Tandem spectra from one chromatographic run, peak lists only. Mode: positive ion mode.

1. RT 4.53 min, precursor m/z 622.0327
184.0774 [0.18]
239.0114 [0.14]
246.1365 [0.08]
266.1043 [0.09]
268.0807 [0.09]
277.1089 [0.07]
291.1664 [0.09]
315.0562 [0.09]
319.2392 [0.07]
319.6581 [0.10]
329.9600 [0.12]
332.2042 [0.19]
332.9616 [0.11]
344.0756 [0.07]
349.2040 [0.07]
365.2254 [0.08]
405.2158 [0.07]
407.9072 [0.08]
413.1801 [0.08]
436.9795 [0.10]
439.6881 [0.09]
460.0045 [0.08]
463.2420 [0.09]
474.7179 [0.12]
476.0097 [0.09]
477.9932 [0.13]
478.2359 [0.12]
479.1884 [0.10]
488.2900 [0.08]
491.1638 [0.09]
509.2355 [0.09]
512.9818 [0.08]
516.8713 [0.07]
540.0057 [0.19]
595.8131 [0.07]
622.0295 [1.00]

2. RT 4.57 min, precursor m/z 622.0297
184.0768 [0.29]
205.0994 [0.12]
225.0848 [0.13]
245.0676 [0.11]
261.1061 [0.16]
267.9631 [0.10]
285.0194 [0.12]
289.1059 [0.10]
302.1552 [0.16]
322.2101 [0.09]
331.1832 [0.16]
335.2077 [0.09]
390.2998 [0.10]
397.0809 [0.10]
407.1851 [0.11]
408.0315 [0.12]
413.9744 [0.09]
414.9739 [0.11]
439.1790 [0.13]
442.1369 [0.11]
451.2043 [0.11]
471.7023 [0.15]
475.9828 [0.13]
476.1903 [0.10]
501.0100 [0.11]
501.2184 [0.10]
506.1997 [0.10]
511.9908 [0.10]
540.0125 [0.26]
541.0814 [0.12]
556.3834 [0.11]
558.0150 [0.10]
561.3213 [0.09]
594.3195 [0.14]
601.4121 [0.10]
622.0311 [1.00]

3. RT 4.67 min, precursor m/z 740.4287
184.0713 [1.00]
185.0805 [0.44]
203.0726 [0.14]
238.1355 [0.17]
317.2439 [0.12]
346.1482 [0.15]
364.2061 [0.17]
382.1269 [0.12]
394.2113 [0.12]
399.1630 [0.15]
403.0616 [0.15]
411.8774 [0.18]
437.7210 [0.19]
439.1929 [0.16]
447.2604 [0.14]
476.0201 [0.23]
486.5288 [0.20]
497.9001 [0.13]
507.1334 [0.12]
547.2418 [0.13]
564.5203 [0.13]
566.8946 [0.16]
580.2452 [0.20]
581.1374 [0.14]
583.3067 [0.16]
584.4977 [0.13]
589.3265 [0.30]
593.2898 [0.13]
594.9603 [0.16]
602.2141 [0.17]
607.1213 [0.15]
629.2037 [0.13]
681.4321 [0.12]
687.0163 [0.16]
718.3818 [0.24]
737.3786 [0.17]

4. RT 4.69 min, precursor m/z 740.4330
184.0765 [1.00]
185.0764 [0.16]
263.1719 [0.08]
281.2249 [0.11]
305.0941 [0.12]
315.1061 [0.10]
317.0180 [0.08]
332.8177 [0.09]
333.2083 [0.10]
339.0605 [0.08]
340.8141 [0.08]
359.0878 [0.08]
404.2188 [0.09]
428.1991 [0.10]
438.1913 [0.10]
467.0782 [0.09]
473.9201 [0.11]
489.2794 [0.12]
499.0835 [0.09]
517.2640 [0.08]
531.1310 [0.08]
541.2637 [0.08]
554.3765 [0.10]
560.4286 [0.08]
565.6581 [0.09]
570.2365 [0.10]
572.8539 [0.09]
579.8438 [0.09]
582.2988 [0.08]
622.3362 [0.14]
660.9268 [0.10]
694.3165 [0.08]
703.3849 [0.09]
722.4222 [0.09]
723.4327 [0.13]
724.4030 [0.10]

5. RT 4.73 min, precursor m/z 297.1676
178.1194 [0.28]
179.1265 [0.15]
184.8355 [0.21]
186.9164 [0.15]
195.1471 [1.00]
196.1540 [0.16]
196.1700 [0.13]
204.0799 [0.11]
241.0472 [0.16]
254.9782 [0.07]
278.1824 [0.05]
280.2027 [0.18]
292.1521 [0.10]
295.2476 [0.20]

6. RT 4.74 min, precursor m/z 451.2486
177.0900 [1.00]
178.0970 [0.09]
184.0760 [0.08]
185.0747 [0.06]
188.0536 [0.05]
207.1002 [0.41]
208.0963 [0.05]
210.1463 [0.05]
215.1318 [0.05]
222.1146 [0.05]
225.1007 [0.05]
228.0524 [0.04]
236.1606 [0.07]
238.1003 [0.04]
244.1190 [0.05]
247.0603 [0.05]
252.1583 [0.07]
253.1382 [0.12]
260.9664 [0.14]
265.1492 [0.06]
287.1538 [0.05]
341.1551 [0.07]
351.1849 [0.04]
357.1711 [0.03]
362.2065 [0.03]
376.1926 [0.05]
386.1124 [0.05]
388.0160 [0.05]
389.2024 [0.05]
399.2299 [0.06]
413.7565 [0.10]
414.9898 [0.02]
419.2387 [0.04]
446.2206 [0.04]
449.2109 [0.05]

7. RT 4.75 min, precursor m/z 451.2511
177.0882 [1.00]
178.0885 [0.19]
193.1204 [0.07]
205.0936 [0.09]
207.0990 [0.37]
208.0993 [0.08]
221.1184 [0.07]
222.1453 [0.08]
223.1360 [0.07]
224.0420 [0.09]
225.1599 [0.08]
237.1104 [0.08]
242.9436 [0.08]
245.1534 [0.10]
247.1069 [0.11]
251.0627 [0.07]
253.1397 [0.18]
263.1413 [0.07]
284.1535 [0.15]
303.1390 [0.08]
326.2180 [0.07]
327.1272 [0.07]
333.1415 [0.07]
337.0988 [0.08]
338.9533 [0.10]
350.1061 [0.08]
371.2972 [0.07]
372.2126 [0.10]
379.2171 [0.07]
388.2046 [0.09]
399.1451 [0.07]
406.2164 [0.07]
409.1595 [0.07]
439.2132 [0.07]
440.2269 [0.08]
449.3023 [0.06]

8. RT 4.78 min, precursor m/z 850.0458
180.0323 [0.14]
184.0741 [0.15]
207.1050 [0.10]
249.2017 [0.10]
261.0945 [0.13]
275.0417 [0.10]
285.1052 [0.11]
318.1307 [0.09]
336.2037 [0.09]
352.1328 [0.09]
400.0108 [0.10]
411.2027 [0.08]
437.2370 [0.09]
475.0391 [0.09]
488.1932 [0.09]
509.8057 [0.14]
528.2708 [0.12]
554.6742 [0.09]
581.2294 [0.09]
585.7858 [0.10]
607.2628 [0.10]
608.3915 [0.12]
659.2556 [0.08]
673.4626 [0.08]
677.7527 [0.10]
737.8331 [0.14]
739.7536 [0.08]
766.7783 [0.13]
788.0022 [0.13]
793.3638 [0.11]
805.8721 [0.08]
807.8932 [0.10]
807.9980 [1.00]
809.0082 [0.13]
816.3950 [0.08]
835.4373 [0.09]

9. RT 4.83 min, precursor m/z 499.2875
184.0705 [0.12]
213.1297 [0.08]
252.9945 [0.13]
253.0533 [0.08]
258.2014 [0.10]
260.9001 [0.13]
276.1197 [0.08]
297.0478 [0.08]
300.8173 [0.13]
301.0887 [0.10]
313.1690 [0.19]
324.2512 [0.07]
332.8879 [0.12]
336.6758 [0.10]
341.2357 [0.08]
350.1348 [0.09]
367.1648 [0.09]
368.1766 [0.09]
378.1545 [0.10]
381.2330 [0.09]
386.2077 [0.09]
386.9814 [0.10]
390.1697 [0.16]
404.7841 [0.10]
428.1764 [0.10]
439.0687 [0.08]
441.1427 [0.18]
446.7767 [0.18]
457.1374 [0.10]
465.2290 [0.09]
478.2606 [0.10]
482.3350 [0.13]
496.2658 [0.10]
497.2643 [0.10]
497.3257 [0.11]
499.2866 [1.00]

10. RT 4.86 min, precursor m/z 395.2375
175.1234 [0.15]
204.9449 [0.11]
205.1319 [0.16]
207.1173 [0.11]
223.0901 [0.15]
227.8994 [0.07]
229.0774 [0.15]
235.0627 [0.16]
275.1242 [0.06]
279.0679 [0.20]
279.2301 [0.14]
284.9447 [0.17]
291.1318 [0.16]
292.0562 [0.09]
297.0975 [0.19]
303.0488 [0.08]
303.1996 [0.11]
311.2042 [0.05]
316.2332 [0.17]
334.1733 [0.13]
336.2119 [0.12]
349.2513 [0.08]
382.1853 [0.12]
393.2419 [0.18]
395.2400 [1.00]

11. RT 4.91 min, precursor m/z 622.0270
181.0165 [0.09]
184.0738 [0.17]
226.9649 [0.06]
231.1277 [0.08]
263.1562 [0.10]
264.9472 [0.08]
302.1271 [0.09]
313.1632 [0.07]
327.1187 [0.16]
332.2148 [0.08]
333.2157 [0.07]
343.1383 [0.10]
356.2207 [0.07]
358.0963 [0.08]
360.9685 [0.08]
390.1268 [0.08]
397.8552 [0.08]
409.6717 [0.08]
409.7403 [0.09]
415.9692 [0.07]
418.1993 [0.07]
451.7307 [0.10]
455.9958 [0.09]
457.9746 [0.15]
469.1897 [0.08]
478.9628 [0.11]
493.3030 [0.08]
510.2455 [0.10]
518.6902 [0.09]
540.0162 [0.22]
541.2280 [0.10]
558.2991 [0.11]
572.2596 [0.08]
593.2148 [0.07]
602.9642 [0.06]
622.0287 [1.00]

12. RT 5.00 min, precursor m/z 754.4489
184.0724 [1.00]
186.0801 [0.22]
194.9970 [0.12]
218.1201 [0.12]
253.1874 [0.12]
268.8055 [0.10]
293.9803 [0.12]
311.0350 [0.12]
331.0916 [0.09]
357.0941 [0.13]
386.1477 [0.11]
390.1545 [0.17]
427.2072 [0.13]
437.1537 [0.10]
441.1501 [0.12]
443.2684 [0.09]
455.0625 [0.10]
483.1157 [0.10]
487.2825 [0.14]
500.8128 [0.10]
502.2091 [0.11]
508.9219 [0.10]
511.2399 [0.10]
526.6749 [0.10]
540.1262 [0.12]
543.3246 [0.10]
564.5164 [0.12]
582.2994 [0.19]
607.4329 [0.14]
610.0208 [0.10]
614.2334 [0.10]
619.2214 [0.11]
627.4923 [0.11]
670.8744 [0.10]
693.8417 [0.12]
720.4266 [0.14]

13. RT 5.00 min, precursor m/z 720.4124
184.0729 [1.00]
203.1420 [0.13]
206.9429 [0.15]
238.1473 [0.16]
320.2043 [0.11]
325.1822 [0.11]
342.2502 [0.14]
351.2187 [0.13]
374.2000 [0.11]
395.0740 [0.18]
395.2292 [0.14]
398.2051 [0.11]
400.2300 [0.11]
428.2025 [0.10]
445.1829 [0.11]
451.2663 [0.16]
479.6781 [0.15]
482.0806 [0.12]
483.1627 [0.12]
493.5570 [0.16]
498.8446 [0.13]
510.4711 [0.13]
517.0240 [0.11]
526.3643 [0.11]
529.0875 [0.16]
537.2186 [0.11]
537.7851 [0.11]
544.9800 [0.12]
557.2435 [0.13]
564.2636 [0.16]
573.1660 [0.14]
576.3213 [0.18]
578.6890 [0.12]
661.3753 [0.14]
669.6240 [0.11]
702.3982 [0.14]

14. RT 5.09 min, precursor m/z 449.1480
175.0213 [0.05]
177.0867 [0.03]
183.0836 [0.03]
184.0708 [0.10]
208.1260 [0.03]
211.0159 [0.03]
227.0571 [0.06]
235.0631 [0.03]
235.1729 [0.03]
238.0747 [0.05]
239.0452 [0.03]
247.0877 [0.04]
256.1304 [0.04]
273.0369 [0.03]
302.9821 [0.03]
305.0187 [0.04]
325.2641 [0.03]
326.0556 [0.04]
331.1541 [0.03]
337.0243 [1.00]
338.0312 [0.08]
339.0298 [0.03]
355.0490 [0.05]
356.0107 [0.04]
360.2293 [0.04]
390.2468 [0.04]
393.0836 [0.49]
393.1454 [0.03]
394.0863 [0.06]
394.1927 [0.03]
401.2563 [0.04]
413.1129 [0.03]
413.2029 [0.03]
421.2631 [0.04]
432.1464 [0.04]
447.2851 [0.03]

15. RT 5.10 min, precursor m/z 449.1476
173.0957 [0.05]
173.1101 [0.04]
184.0728 [0.09]
184.1301 [0.04]
185.0708 [0.05]
215.0917 [0.05]
219.1355 [0.06]
222.0811 [0.04]
228.0504 [0.04]
232.1389 [0.04]
239.0467 [0.05]
241.1316 [0.04]
241.1612 [0.04]
245.0813 [0.05]
248.1202 [0.05]
254.9834 [0.11]
260.9922 [0.04]
265.1595 [0.05]
268.1785 [0.06]
279.0095 [0.05]
307.2016 [0.07]
337.0230 [1.00]
338.0259 [0.12]
340.0163 [0.06]
344.2317 [0.04]
345.0465 [0.05]
361.1565 [0.04]
369.2102 [0.04]
373.2252 [0.05]
392.2516 [0.04]
393.0881 [0.42]
394.0922 [0.06]
400.1462 [0.05]
404.1990 [0.04]
442.2526 [0.04]
444.2855 [0.04]

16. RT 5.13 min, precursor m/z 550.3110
184.0725 [1.00]
209.1224 [0.15]
210.1458 [0.18]
225.1254 [0.11]
242.0106 [0.17]
247.2069 [0.12]
268.0891 [0.13]
285.1550 [0.10]
289.3535 [0.20]
321.1495 [0.13]
328.6799 [0.11]
330.9320 [0.10]
331.1493 [0.17]
348.0350 [0.20]
348.1687 [0.10]
355.6979 [0.24]
364.1702 [0.16]
371.0304 [0.10]
373.2120 [0.11]
386.1184 [0.15]
389.1019 [0.11]
403.7025 [0.22]
406.1135 [0.11]
412.2015 [0.13]
418.9581 [0.12]
435.1808 [0.11]
449.1628 [0.11]
452.8686 [0.13]
461.2508 [0.13]
468.2753 [0.21]
489.2077 [0.12]
501.7513 [0.18]
510.3040 [0.12]
514.2884 [0.12]
518.0991 [0.10]
532.3217 [0.11]

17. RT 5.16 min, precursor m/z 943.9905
184.0731 [0.20]
221.0711 [0.17]
229.1289 [0.20]
250.8398 [0.19]
265.0860 [0.15]
305.1257 [0.14]
323.1530 [0.18]
325.2714 [0.18]
337.2333 [0.15]
353.3073 [0.25]
378.9800 [0.17]
491.4537 [0.22]
498.4079 [0.20]
537.6916 [0.18]
589.7935 [0.14]
611.6371 [0.17]
626.0922 [0.17]
628.9297 [0.14]
670.8594 [0.17]
671.9880 [0.18]
679.3682 [0.15]
688.0054 [0.13]
688.2972 [0.14]
701.1861 [0.14]
718.3826 [0.19]
736.7231 [0.16]
750.2560 [0.13]
752.8020 [0.18]
813.0168 [0.13]
829.1879 [0.16]
854.4562 [0.18]
909.4654 [0.14]
924.6556 [0.14]
936.9756 [0.18]
941.2788 [0.13]
943.9865 [1.00]

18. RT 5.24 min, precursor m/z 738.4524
184.0744 [1.00]
185.0856 [0.09]
210.0605 [0.10]
231.0573 [0.09]
257.1849 [0.10]
260.1051 [0.12]
260.1253 [0.17]
318.1149 [0.08]
367.2433 [0.09]
425.1627 [0.09]
431.1405 [0.09]
431.2882 [0.12]
441.1360 [0.10]
480.9182 [0.09]
489.2004 [0.11]
499.5548 [0.09]
504.7317 [0.11]
506.1411 [0.09]
546.7028 [0.13]
552.2744 [0.11]
577.3657 [0.08]
579.6959 [0.10]
587.6379 [0.08]
588.3058 [0.09]
599.7365 [0.08]
624.3494 [0.08]
655.0568 [0.10]
663.3875 [0.09]
664.2932 [0.09]
666.3074 [0.12]
674.3005 [0.09]
677.2993 [0.11]
700.0733 [0.10]
700.3210 [0.08]
714.8783 [0.11]
736.3749 [0.10]

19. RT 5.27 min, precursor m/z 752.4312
184.0720 [1.00]
185.0687 [0.09]
185.0868 [0.15]
188.1174 [0.10]
243.0339 [0.10]
245.1715 [0.12]
254.1866 [0.09]
352.2527 [0.10]
354.0419 [0.08]
373.0575 [0.14]
387.0021 [0.08]
426.4403 [0.12]
498.6906 [0.11]
503.1767 [0.08]
516.9424 [0.11]
532.1459 [0.09]
549.1644 [0.09]
551.7352 [0.09]
565.2596 [0.11]
567.0156 [0.09]
567.2950 [0.09]
574.4750 [0.12]
578.5461 [0.11]
582.3524 [0.10]
592.7205 [0.09]
611.6750 [0.13]
614.3670 [0.11]
629.2549 [0.16]
643.2339 [0.10]
646.3103 [0.12]
666.5199 [0.09]
686.4495 [0.12]
711.8824 [0.08]
711.9453 [0.10]
749.3737 [0.09]
750.4899 [0.15]

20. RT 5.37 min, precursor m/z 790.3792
184.0729 [0.33]
239.1693 [0.10]
267.1371 [0.11]
269.0247 [0.11]
269.1206 [0.11]
333.1437 [0.13]
339.0539 [0.09]
380.6847 [0.15]
387.1837 [0.60]
388.1832 [0.10]
389.2061 [0.09]
409.1642 [1.00]
410.1682 [0.27]
414.2588 [0.14]
462.2736 [0.14]
475.1174 [0.09]
520.8265 [0.09]
527.7977 [0.14]
550.7109 [0.12]
558.6058 [0.14]
559.8512 [0.11]
562.2223 [0.13]
583.1199 [0.11]
605.5444 [0.10]
608.3929 [0.14]
615.0582 [0.11]
617.0889 [0.17]
625.3086 [0.19]
654.0676 [0.10]
657.4456 [0.12]
675.2581 [0.10]
689.3198 [0.10]
699.9620 [0.10]
713.9490 [0.09]
751.9831 [0.13]
774.9617 [0.12]

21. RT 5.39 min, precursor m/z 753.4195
184.0762 [0.19]
185.0759 [0.09]
200.0915 [0.04]
223.1889 [0.04]
224.0965 [0.07]
228.0231 [0.07]
332.9357 [0.06]
344.0474 [0.05]
367.2510 [0.20]
388.1855 [0.05]
407.2022 [0.04]
409.1622 [1.00]
410.1691 [0.34]
411.2503 [0.06]
435.0725 [0.04]
440.8790 [0.04]
449.1744 [0.05]
460.2670 [0.04]
461.9572 [0.04]
469.2031 [0.05]
471.2593 [0.05]
476.2962 [0.05]
479.1106 [0.06]
515.2512 [0.05]
560.1542 [0.05]
561.5941 [0.07]
598.8994 [0.05]
620.3763 [0.06]
621.9274 [0.05]
632.3504 [0.04]
654.1639 [0.05]
655.1386 [0.06]
674.1539 [0.05]
680.1130 [0.04]
711.9550 [0.07]
732.4281 [0.05]

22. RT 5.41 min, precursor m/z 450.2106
184.0720 [0.31]
186.9632 [0.11]
188.1488 [0.29]
189.1494 [0.18]
206.1532 [0.10]
231.0590 [0.20]
235.1112 [0.12]
235.1597 [0.11]
236.1518 [0.15]
237.0676 [0.11]
239.1185 [0.12]
245.0351 [0.12]
259.9658 [0.16]
261.9780 [0.11]
268.1412 [0.11]
270.1448 [0.16]
271.1499 [0.10]
272.0203 [0.13]
279.0450 [0.18]
289.1505 [0.11]
292.2231 [0.13]
294.0574 [0.18]
296.1746 [0.13]
328.1143 [0.11]
330.1627 [0.42]
331.1689 [0.14]
352.9781 [0.12]
355.2053 [0.10]
363.0663 [0.15]
387.2782 [0.17]
390.1896 [1.00]
391.1960 [0.20]
406.2787 [0.10]
417.1708 [0.12]
429.2165 [0.14]
431.0529 [0.10]

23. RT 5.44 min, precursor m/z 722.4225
184.0736 [1.00]
186.0702 [0.08]
240.2381 [0.10]
249.1525 [0.12]
252.0917 [0.12]
279.0247 [0.08]
283.1549 [0.09]
292.8671 [0.09]
293.1483 [0.09]
302.1572 [0.08]
307.1784 [0.09]
334.9600 [0.09]
352.1104 [0.10]
366.1349 [0.08]
367.2392 [0.09]
421.7707 [0.14]
425.2876 [0.08]
427.0243 [0.08]
451.1682 [0.08]
453.2043 [0.13]
461.3208 [0.08]
467.2451 [0.11]
478.9141 [0.08]
484.9760 [0.11]
485.2030 [0.09]
501.7227 [0.09]
513.9517 [0.09]
515.5487 [0.10]
547.6767 [0.12]
556.1152 [0.10]
566.3421 [0.08]
599.0463 [0.09]
617.8521 [0.08]
659.2013 [0.09]
676.3876 [0.10]
708.3792 [0.08]

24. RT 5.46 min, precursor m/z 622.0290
184.0760 [0.11]
193.0851 [0.09]
208.0774 [0.12]
211.8500 [0.09]
243.1131 [0.11]
276.0440 [0.09]
281.1385 [0.17]
297.1787 [0.14]
312.9539 [0.09]
345.2178 [0.16]
353.9512 [0.12]
356.2539 [0.14]
368.0852 [0.09]
392.1502 [0.08]
430.3425 [0.12]
457.9904 [0.08]
472.3346 [0.14]
477.9958 [0.12]
480.8613 [0.08]
491.6966 [0.14]
505.2103 [0.08]
506.7574 [0.16]
510.3214 [0.14]
516.3156 [0.13]
516.9054 [0.09]
526.0500 [0.09]
540.0056 [0.19]
563.1702 [0.09]
568.3747 [0.09]
571.8882 [0.10]
574.3309 [0.11]
583.0062 [0.10]
586.3599 [0.09]
591.3506 [0.10]
615.3097 [0.11]
622.0295 [1.00]

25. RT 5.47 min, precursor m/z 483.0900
184.0724 [0.12]
185.0864 [0.11]
200.1038 [0.15]
203.1402 [0.15]
221.1454 [0.13]
239.1303 [0.08]
257.0760 [0.16]
267.1967 [0.11]
277.1397 [0.13]
292.9776 [0.12]
299.1115 [0.14]
302.3237 [0.14]
309.0962 [0.10]
334.9542 [0.12]
338.1540 [0.11]
341.2314 [0.08]
351.1487 [0.13]
374.9795 [0.10]
379.1241 [0.12]
387.0409 [0.15]
391.0409 [1.00]
393.0458 [0.32]
397.4828 [0.08]
407.0707 [0.11]
407.2423 [0.08]
409.0530 [0.21]
410.0660 [0.17]
413.1322 [0.15]
418.1439 [0.09]
418.2546 [0.09]
422.1386 [0.14]
423.1484 [0.10]
457.1306 [0.08]
468.2904 [0.13]
481.2562 [0.09]
483.0867 [0.34]

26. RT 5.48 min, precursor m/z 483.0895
180.0281 [0.12]
184.0757 [0.35]
185.0786 [0.15]
195.1169 [0.13]
204.0991 [0.16]
204.9354 [0.14]
207.1720 [0.13]
216.1009 [0.16]
225.1389 [0.10]
236.1442 [0.11]
241.1378 [0.15]
252.9157 [0.12]
256.1041 [0.17]
275.2260 [0.10]
285.1781 [0.16]
285.9634 [0.10]
305.1132 [0.11]
338.9696 [0.10]
360.9713 [0.10]
362.9630 [0.15]
372.2383 [0.10]
378.2882 [0.11]
390.2537 [0.15]
391.0406 [1.00]
392.0417 [0.38]
400.2051 [0.12]
409.0405 [0.10]
410.1898 [0.11]
422.1519 [0.16]
423.0599 [0.26]
423.2901 [0.12]
434.2538 [0.11]
440.2664 [0.12]
460.2567 [0.15]
480.2563 [0.12]
480.3111 [0.17]

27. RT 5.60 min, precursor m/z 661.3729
177.0880 [0.30]
178.0895 [0.05]
193.0789 [0.06]
207.0993 [1.00]
207.1572 [0.06]
208.1126 [0.07]
209.1238 [0.07]
219.0480 [0.05]
241.1446 [0.05]
253.1455 [0.09]
267.9760 [0.05]
283.1498 [0.86]
284.1485 [0.08]
286.1579 [0.06]
301.1816 [0.06]
307.1325 [0.05]
316.9839 [0.04]
343.1663 [0.04]
358.2188 [0.06]
362.2016 [0.07]
374.8093 [0.04]
394.1907 [0.05]
407.2135 [0.05]
413.1571 [0.06]
471.1856 [0.07]
477.5392 [0.07]
484.3109 [0.06]
505.6604 [0.05]
516.2835 [0.06]
524.2182 [0.06]
526.2411 [0.07]
561.2586 [0.05]
567.0067 [0.05]
598.0342 [0.06]
608.8535 [0.06]
659.6057 [0.05]

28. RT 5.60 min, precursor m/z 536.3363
184.0743 [1.00]
215.1323 [0.11]
215.1812 [0.13]
223.1486 [0.23]
233.1827 [0.13]
250.1756 [0.18]
258.1896 [0.10]
270.9458 [0.15]
289.1136 [0.10]
290.9391 [0.14]
295.1648 [0.19]
312.1950 [0.12]
319.0860 [0.16]
319.2140 [0.13]
322.1666 [0.12]
333.1229 [0.14]
345.9490 [0.14]
353.2735 [0.09]
363.2686 [0.11]
378.9570 [0.12]
379.0119 [0.12]
383.1294 [0.13]
386.7290 [0.13]
389.2023 [0.15]
393.2034 [0.11]
398.2069 [0.14]
406.0652 [0.10]
438.2243 [0.22]
449.2827 [0.20]
471.0959 [0.18]
471.3451 [0.10]
481.2919 [0.10]
499.1361 [0.11]
510.0707 [0.10]
533.3307 [0.10]
536.3381 [0.19]

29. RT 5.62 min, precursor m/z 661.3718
177.0871 [0.46]
185.0760 [0.08]
207.0993 [1.00]
234.1744 [0.09]
237.1007 [0.16]
239.1286 [0.16]
253.1401 [0.20]
261.1806 [0.09]
275.1423 [0.10]
281.1534 [0.13]
283.1511 [0.80]
287.2126 [0.09]
292.0795 [0.09]
337.1124 [0.10]
338.0995 [0.09]
358.6685 [0.10]
399.9506 [0.10]
403.6700 [0.11]
411.2665 [0.09]
422.1453 [0.09]
430.9915 [0.08]
436.0967 [0.09]
439.0860 [0.11]
439.1626 [0.10]
474.9770 [0.09]
477.2090 [0.11]
512.2675 [0.09]
520.1819 [0.13]
529.3214 [0.11]
559.0088 [0.08]
564.5120 [0.08]
599.8080 [0.12]
614.3998 [0.10]
627.2964 [0.09]
641.4738 [0.09]
641.9053 [0.10]

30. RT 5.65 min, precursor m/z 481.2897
174.1379 [0.25]
184.0746 [0.65]
191.1382 [0.42]
199.1228 [0.63]
201.0950 [0.53]
219.9062 [0.68]
231.1698 [0.46]
236.2210 [0.56]
268.1176 [0.34]
273.1450 [0.33]
281.0653 [0.50]
301.1364 [0.42]
305.1393 [0.42]
308.1543 [0.40]
308.2205 [0.56]
313.1290 [0.66]
320.0139 [0.88]
321.1260 [0.36]
331.1069 [0.40]
363.2067 [0.34]
367.1696 [0.35]
372.1513 [0.45]
397.2849 [0.33]
402.2523 [0.31]
420.2488 [0.25]
423.1366 [0.40]
424.2097 [0.48]
427.3258 [0.32]
428.2127 [0.42]
434.3343 [0.25]
449.1606 [0.32]
463.2362 [0.46]
464.1855 [0.36]
476.8866 [0.24]
478.3057 [0.62]
479.2787 [1.00]

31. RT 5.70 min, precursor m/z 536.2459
184.0760 [0.70]
214.1602 [1.00]
227.1395 [0.14]
232.1682 [0.13]
236.1515 [0.31]
261.1962 [0.12]
263.1605 [0.16]
283.1395 [0.12]
292.1799 [0.18]
295.0043 [0.12]
296.1588 [0.25]
296.8708 [0.16]
317.6833 [0.23]
337.0938 [0.15]
351.1383 [0.13]
352.7064 [0.16]
356.1918 [0.25]
365.1335 [0.16]
381.1758 [0.13]
387.2039 [0.14]
391.8248 [0.14]
403.2335 [0.12]
416.2034 [0.54]
445.2387 [0.22]
447.1808 [0.12]
447.2749 [0.14]
453.2269 [0.12]
475.2656 [0.16]
476.2233 [0.87]
477.2259 [0.24]
479.4300 [0.12]
480.8290 [0.13]
486.2765 [0.12]
506.3668 [0.13]
518.3232 [0.15]
536.2433 [0.60]

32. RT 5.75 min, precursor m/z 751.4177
182.0858 [0.15]
184.0778 [0.17]
208.0597 [0.16]
283.2389 [0.11]
296.1252 [0.12]
308.9614 [0.12]
331.1226 [0.11]
357.2210 [0.16]
361.1948 [0.14]
363.1823 [0.18]
365.2303 [0.34]
365.2724 [0.13]
366.2256 [0.24]
366.2700 [0.17]
367.2445 [0.30]
368.2624 [0.11]
409.1757 [1.00]
411.3189 [0.14]
412.2024 [0.11]
473.0242 [0.12]
476.9762 [0.13]
488.4143 [0.21]
499.1783 [0.11]
518.9628 [0.11]
539.3385 [0.11]
545.9690 [0.12]
546.3279 [0.13]
555.2878 [0.13]
571.3226 [0.15]
600.6243 [0.14]
646.3635 [0.11]
658.2144 [0.13]
675.3082 [0.13]
710.2474 [0.14]
711.9649 [0.11]
731.2868 [0.12]

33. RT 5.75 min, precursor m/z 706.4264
184.0732 [1.00]
184.1117 [0.13]
185.0798 [0.41]
221.2234 [0.12]
276.1538 [0.15]
279.1218 [0.14]
316.9989 [0.16]
320.1578 [0.16]
321.2096 [0.17]
323.2098 [0.13]
347.0771 [0.17]
364.1852 [0.13]
365.1259 [0.14]
408.1900 [0.15]
409.1709 [0.28]
410.2430 [0.17]
415.1462 [0.20]
427.9708 [0.16]
439.0529 [0.15]
450.8780 [0.13]
467.2643 [0.14]
501.0851 [0.16]
526.3656 [0.16]
526.8294 [0.14]
529.0377 [0.19]
529.4671 [0.18]
539.7922 [0.19]
541.7996 [0.18]
555.0437 [0.16]
555.2585 [0.14]
593.2819 [0.18]
615.2689 [0.14]
625.7876 [0.14]
628.3490 [0.15]
631.2631 [0.13]
669.3051 [0.13]

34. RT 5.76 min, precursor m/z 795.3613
177.0816 [0.17]
184.0719 [0.23]
185.0808 [0.08]
225.1892 [0.10]
236.1281 [0.10]
317.0851 [0.10]
326.0410 [0.09]
340.1340 [0.07]
383.1537 [0.10]
407.2354 [0.15]
409.1733 [1.00]
410.1740 [0.12]
410.4195 [0.09]
440.2843 [0.08]
447.1416 [0.11]
453.1986 [0.12]
480.2771 [0.08]
542.7357 [0.07]
561.2016 [0.10]
562.5043 [0.09]
575.0508 [0.08]
591.8889 [0.08]
599.2529 [0.16]
615.8694 [0.09]
618.2015 [0.08]
619.8607 [0.09]
641.4030 [0.09]
672.8676 [0.10]
680.3250 [0.10]
686.8593 [0.09]
728.2690 [0.11]
737.2742 [0.10]
739.2818 [0.07]
747.4146 [0.08]
752.0302 [0.08]
756.9159 [0.08]

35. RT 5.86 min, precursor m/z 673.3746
177.0877 [0.91]
184.0732 [0.46]
190.0990 [0.16]
197.0959 [0.14]
202.1038 [0.14]
207.1005 [1.00]
217.0333 [0.15]
229.0897 [0.20]
229.1388 [0.24]
283.1529 [0.34]
330.2146 [0.15]
359.0138 [0.21]
361.1835 [0.16]
372.1503 [0.15]
394.2111 [0.16]
399.0514 [0.15]
401.2006 [0.17]
409.4264 [0.15]
419.9501 [0.16]
421.1025 [0.16]
424.7443 [0.17]
437.1894 [0.61]
438.1988 [0.33]
439.1954 [0.19]
475.3589 [0.16]
528.0524 [0.18]
535.4654 [0.19]
542.8512 [0.16]
548.2440 [0.16]
558.2800 [0.26]
597.8688 [0.15]
625.0867 [0.19]
652.4080 [0.16]
657.2478 [0.16]
663.5050 [0.18]
671.4055 [0.15]

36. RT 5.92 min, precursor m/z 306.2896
184.0715 [0.11]
184.9268 [0.10]
190.9933 [0.12]
212.9849 [0.09]
224.2139 [0.08]
225.2218 [0.07]
226.1077 [0.08]
228.0517 [0.06]
258.8678 [0.10]
268.9800 [0.09]
306.2910 [1.00]

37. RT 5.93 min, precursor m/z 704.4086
184.0730 [1.00]
207.0977 [0.21]
233.1886 [0.14]
253.0315 [0.16]
271.1626 [0.11]
283.1516 [0.16]
299.1161 [0.13]
322.1698 [0.16]
324.1163 [0.11]
351.1913 [0.13]
356.1910 [0.20]
373.7431 [0.11]
405.2612 [0.12]
425.1949 [0.14]
433.2393 [0.12]
437.1953 [0.20]
445.7554 [0.12]
454.4621 [0.13]
469.0761 [0.15]
471.2668 [0.14]
477.2721 [0.12]
494.3306 [0.16]
512.2942 [0.14]
529.2586 [0.17]
543.4403 [0.12]
560.3672 [0.13]
569.1620 [0.16]
577.3636 [0.13]
609.1234 [0.13]
638.3477 [0.16]
654.4531 [0.11]
657.4041 [0.19]
686.4556 [0.13]
700.4483 [0.12]
702.4181 [0.14]
704.4178 [0.23]

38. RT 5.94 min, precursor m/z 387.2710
169.1034 [0.10]
188.0763 [0.11]
196.1308 [0.10]
199.0409 [0.08]
207.0962 [0.08]
207.1810 [0.04]
231.0954 [0.09]
243.9132 [0.06]
255.0706 [0.06]
265.1551 [0.10]
271.0774 [0.10]
285.2195 [0.07]
292.0974 [0.12]
329.1712 [0.08]
331.1839 [0.04]
341.1327 [0.05]
387.2693 [1.00]

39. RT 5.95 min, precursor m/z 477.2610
184.0728 [0.13]
190.1645 [0.03]
206.0956 [0.03]
213.1281 [0.02]
221.0888 [0.03]
222.1428 [0.03]
223.1069 [0.04]
227.1779 [0.02]
236.1482 [0.02]
243.2174 [0.03]
244.7836 [0.02]
248.0928 [0.03]
251.1752 [0.03]
254.8861 [0.03]
302.1425 [0.03]
304.8682 [0.03]
305.0621 [0.02]
313.0868 [0.02]
313.8672 [0.02]
323.9189 [0.03]
346.2049 [0.03]
348.1965 [0.02]
348.2350 [0.03]
374.0070 [0.02]
378.1554 [0.03]
378.8355 [0.02]
387.1125 [0.02]
401.2158 [0.03]
410.1653 [0.03]
431.2631 [0.02]
433.2750 [0.05]
439.2059 [0.02]
449.2513 [0.04]
459.2579 [0.03]
462.4248 [0.03]
477.2610 [1.00]

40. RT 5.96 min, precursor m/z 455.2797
171.0329 [0.08]
182.1499 [0.07]
184.0720 [0.09]
186.0730 [0.10]
187.0769 [0.22]
205.0875 [1.00]
206.0888 [0.50]
220.8490 [0.07]
260.1008 [0.09]
260.1516 [0.08]
272.9839 [0.06]
278.1181 [0.08]
294.2130 [0.04]
298.8596 [0.10]
313.1794 [0.10]
314.9288 [0.08]
316.2292 [0.08]
317.1680 [0.07]
327.7668 [0.05]
333.1315 [0.06]
335.2241 [0.07]
339.3001 [0.05]
341.0833 [0.06]
346.8184 [0.09]
350.1714 [0.09]
373.2189 [0.06]
384.1648 [0.07]
395.2586 [0.05]
401.1775 [0.15]
412.1939 [0.06]
437.1873 [0.07]
438.1922 [0.10]

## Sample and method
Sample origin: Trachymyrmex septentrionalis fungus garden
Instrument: maXis
This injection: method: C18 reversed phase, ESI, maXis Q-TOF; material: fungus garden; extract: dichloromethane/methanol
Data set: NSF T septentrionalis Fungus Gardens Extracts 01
